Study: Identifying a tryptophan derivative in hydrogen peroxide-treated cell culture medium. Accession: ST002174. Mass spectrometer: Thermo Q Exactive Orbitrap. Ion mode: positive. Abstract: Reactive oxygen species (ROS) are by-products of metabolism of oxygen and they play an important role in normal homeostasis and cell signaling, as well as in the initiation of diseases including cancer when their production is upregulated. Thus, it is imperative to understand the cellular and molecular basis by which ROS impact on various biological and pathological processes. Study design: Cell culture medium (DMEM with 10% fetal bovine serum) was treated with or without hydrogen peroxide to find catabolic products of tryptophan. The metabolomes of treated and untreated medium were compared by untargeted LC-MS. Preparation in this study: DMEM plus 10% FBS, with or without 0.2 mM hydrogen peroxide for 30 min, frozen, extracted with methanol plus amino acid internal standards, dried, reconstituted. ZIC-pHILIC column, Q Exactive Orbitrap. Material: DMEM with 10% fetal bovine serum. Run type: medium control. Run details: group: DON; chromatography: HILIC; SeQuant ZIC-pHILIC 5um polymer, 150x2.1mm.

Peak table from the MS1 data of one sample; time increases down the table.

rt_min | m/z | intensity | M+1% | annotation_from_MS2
11.38 | 98.985 | 8.3e5 | - |
11.40 | 184.116 | 1.0e6 | - |
11.40 | 89.055 | 1.0e6 | - |
11.43 | 184.073 | 9.1e8 | 6 |
11.43 | 367.138 | 6.4e7 | 10 |
11.43 | 125.000 | 3.4e6 | 2 |
11.43 | 86.097 | 2.5e6 | 7 |
11.43 | 185.070 | 2.0e6 | - |
11.43 | 98.985 | 9.8e5 | - |
11.43 | 185.121 | 5.8e5 | - |
11.47 | 263.049 | 7.1e5 | - |
11.50 | 262.050 | 1.6e7 | 4 |
11.50 | 427.105 | 4.6e6 | 11 |
11.50 | 104.071 | 1.3e6 | - |
11.50 | 389.120 | 1.3e6 | 11 |
11.50 | 550.204 | 1.1e6 | - |
11.50 | 118.086 | 6.9e5 | - |
11.52 | 184.027 | 7.6e6 | 6 |
11.52 | 184.208 | 1.3e6 | - |
11.55 | 206.055 | 4.2e6 | - |
11.55 | 183.937 | 1.8e6 | - |
11.55 | 395.160 | 7.8e5 | - |
11.59 | 560.078 | 6.8e5 | 15 |
11.65 | 139.055 | 4.8e6 | - |
11.65 | 134.045 | 1.9e6 | 3 | C4H7NO4 [M+H]+
11.65 | 135.042 | 1.2e6 | 6 |
11.73 | 76.040 | 1.6e7 | 2 |
11.73 | 216.063 | 9.4e6 | 4 |
11.73 | 399.128 | 1.2e6 | 10 |
11.75 | 79.044 | 2.0e6 | - |
11.75 | 77.037 | 1.1e6 | 4 |
11.75 | 238.044 | 9.9e5 | 7 |
11.75 | 301.126 | 7.7e5 | 10 |
11.75 | 118.084 | 5.6e5 | - |
11.77 | 156.076 | 1.4e7 | - | histidine, C6H9N3O2 [M+H]+
11.77 | 165.088 | 1.1e7 | - |
11.80 | 118.061 | 5.1e7 | 3 | C3H8N3O2+
11.80 | 119.058 | 5.0e6 | 2 |
11.84 | 106.050 | 2.4e7 | 0 | C3H7NO3 [M+H]+
11.87 | 107.047 | 2.4e6 | 2 |
11.87 | 83.061 | 1.4e6 | - |
11.87 | 88.040 | 1.3e6 | 2 |
11.87 | 107.053 | 7.1e5 | 15 |
11.89 | 110.057 | 6.3e6 | - |
11.89 | 110.072 | 1.6e6 | - |
11.91 | 118.079 | 1.1e6 | - |
11.91 | 157.080 | 6.3e5 | - |
11.96 | 212.043 | 5.6e6 | 3 |
11.96 | 315.058 | 1.5e6 | 7 |
11.96 | 184.027 | 8.3e5 | - |
11.96 | 176.103 | 5.7e5 | 5 |
12.02 | 399.144 | 1.3e6 | 10 |
12.13 | 192.032 | 3.9e6 | 4 | C6H10NO4S+
12.13 | 365.104 | 8.5e5 | 12 |
12.16 | 196.039 | 1.3e6 | 2 |
12.20 | 146.027 | 6.4e5 | 3 |
12.43 | 106.087 | 3.7e6 | 3 |
12.59 | 241.030 | 1.6e6 | 4 | Cystine, C6H12N2O4S2 [M+H]+
12.59 | 245.038 | 1.1e6 | 2 |
12.62 | 74.097 | 4.3e6 | 4 |
12.62 | 234.076 | 1.0e6 | 5 |
12.64 | 335.073 | 7.7e5 | 8 |
12.71 | 309.165 | 8.3e5 | 11 |
12.82 | 104.088 | 8.9e5 | - |
12.88 | 310.112 | 3.0e6 | 10 |
12.88 | 104.126 | 1.2e6 | 7 |
12.91 | 311.109 | 2.4e6 | 10 |
12.91 | 316.126 | 5.5e5 | 7 |
12.97 | 104.088 | 1.7e6 | 5 |
13.02 | 104.107 | 1.2e8 | 6 |
13.06 | 262.050 | 7.1e5 | 7 |
13.09 | 104.127 | 1.1e6 | - |
13.15 | 178.133 | 1.7e6 | 6 |
13.15 | 203.052 | 1.7e6 | 4 |
13.15 | 584.088 | 1.2e6 | - |
13.24 | 104.088 | 7.8e5 | - |
13.26 | 104.127 | 9.0e5 | - |
13.26 | 265.111 | 5.5e5 | 11 |
13.42 | 337.171 | 8.6e6 | 12 |
13.42 | 347.179 | 3.4e6 | 5 |
13.51 | 309.165 | 4.4e6 | 12 |
13.51 | 295.149 | 1.1e6 | 9 |
13.54 | 427.094 | 2.0e6 | - |
13.54 | 428.091 | 1.8e6 | 5 |
13.54 | 317.179 | 6.1e5 | 6 |
13.58 | 431.101 | 7.3e5 | - |
13.58 | 432.098 | 6.5e5 | - |
13.95 | 242.641 | 6.1e5 | 19 |
14.11 | 212.095 | 1.4e7 | 7 |
14.11 | 307.581 | 3.7e6 | - |
14.11 | 308.080 | 2.7e6 | 22 |
14.11 | 307.082 | 1.7e6 | - |
14.11 | 614.155 | 1.5e6 | 60 |
14.11 | 312.099 | 1.3e6 | 1 |
14.11 | 613.158 | 7.1e5 | - |
14.11 | 171.112 | 7.0e5 | 5 |
14.11 | 104.071 | 6.8e5 | - |
14.11 | 311.096 | 6.6e5 | 27 |
14.59 | 133.028 | 2.6e6 | - |
14.59 | 248.021 | 1.3e6 | - |
